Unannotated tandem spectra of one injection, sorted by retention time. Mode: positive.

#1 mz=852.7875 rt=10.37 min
852.7834 | 100
578.5139 | 24
579.5152 | 19
577.5104 | 15
552.5003 | 7
553.5058 | 7
580.5318 | 7
576.5049 | 6
551.4945 | 5
554.5129 | 5
581.5327 | 4
555.5184 | 4
835.7584 | 1
550.4952 | 1
575.5093 | 1

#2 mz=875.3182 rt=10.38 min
601.5173 | 100
575.5016 | 99
577.5166 | 85
602.5214 | 79
576.5054 | 74
578.5202 | 66
858.7623 | 39
604.5361 | 28
603.5349 | 23
263.2376 | 8
857.7608 | 8
840.7531 | 6
872.9957 | 5
265.2532 | 5
313.2743 | 4
339.2903 | 4
264.2412 | 3

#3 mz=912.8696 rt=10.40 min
895.7660 | 100
894.8592 | 93
639.5351 | 58
613.5183 | 58
577.5183 | 55
591.5369 | 48
589.5177 | 38
615.5353 | 36
563.5036 | 33
625.5184 | 32
627.5349 | 25
575.5027 | 21
603.5336 | 20
599.5068 | 11
264.2680 | 11
653.5456 | 11
877.7650 | 9
614.6227 | 8
617.5507 | 8
601.5164 | 8
339.2889 | 8
612.6097 | 7
313.2758 | 6
565.5165 | 5
609.8660 | 5
301.2543 | 5
909.8888 | 5
608.8548 | 5
287.2368 | 4

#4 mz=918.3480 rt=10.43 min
918.3539 | 100
613.8916 | 77
88.1129 | 19
614.8981 | 8
612.8849 | 7
577.5209 | 6
858.7643 | 3
603.5366 | 3
601.5174 | 2

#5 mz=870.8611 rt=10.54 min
870.8604 | 100
264.2672 | 11
614.6262 | 11
586.5878 | 3
573.4887 | 1
575.5134 | 1
812.6082 | 1
868.0626 | 1
597.4797 | 1
392.3828 | 1
549.4868 | 1
599.5052 | 1

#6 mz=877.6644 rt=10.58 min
578.5201 | 100
604.5364 | 84
577.5165 | 79
603.5325 | 61
860.7790 | 20
576.5067 | 17
580.5315 | 12
575.5039 | 9
579.5311 | 8
875.0065 | 6
265.2525 | 6
606.5472 | 6
580.0958 | 3
266.2563 | 3

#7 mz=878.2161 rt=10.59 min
578.5198 | 100
604.5363 | 82
577.5167 | 67
603.5329 | 46
579.5236 | 40
605.5403 | 32
576.5062 | 10
580.5344 | 7
860.7776 | 6
575.5029 | 4
265.2521 | 4
861.7812 | 4

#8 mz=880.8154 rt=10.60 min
880.8133 | 100
580.5278 | 29
579.5244 | 24
606.5444 | 19
581.5319 | 19
607.5463 | 14
605.5389 | 14
578.5180 | 11
604.5388 | 5
577.5148 | 3
863.7853 | 2
582.5452 | 1
603.5334 | 1

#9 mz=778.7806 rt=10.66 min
761.7371 | 100
239.2366 | 13
255.2302 | 3

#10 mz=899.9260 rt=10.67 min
601.5185 | 100
577.5161 | 56
578.5205 | 51
602.5205 | 45
882.7691 | 45
600.5034 | 38
603.5338 | 37
627.5325 | 25
626.5196 | 25
599.5009 | 24
575.5005 | 15
883.7728 | 15
576.5072 | 14
579.5365 | 12
604.5401 | 11
625.5182 | 8
339.2918 | 6
287.2361 | 5
313.2722 | 5
628.5407 | 4
883.7399 | 4
865.7625 | 3
269.2253 | 3
899.9181 | 3
864.7341 | 3
203.1803 | 3

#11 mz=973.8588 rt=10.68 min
88.1131 | 100
89.1160 | 9
970.7541 | 4
628.5348 | 3
603.5454 | 3
577.5200 | 3

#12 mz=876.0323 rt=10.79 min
577.5183 | 100
603.5345 | 64
576.5065 | 28
602.5221 | 27
578.5215 | 21
575.5035 | 17
601.5178 | 11
858.7576 | 5
604.5374 | 5
579.5300 | 4
859.7741 | 3

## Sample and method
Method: QTOF positive mode
Run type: pooled QC
Dataset: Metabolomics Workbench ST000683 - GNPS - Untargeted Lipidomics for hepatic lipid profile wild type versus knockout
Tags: Metabolomics Workbench, ST000683, MS analysis
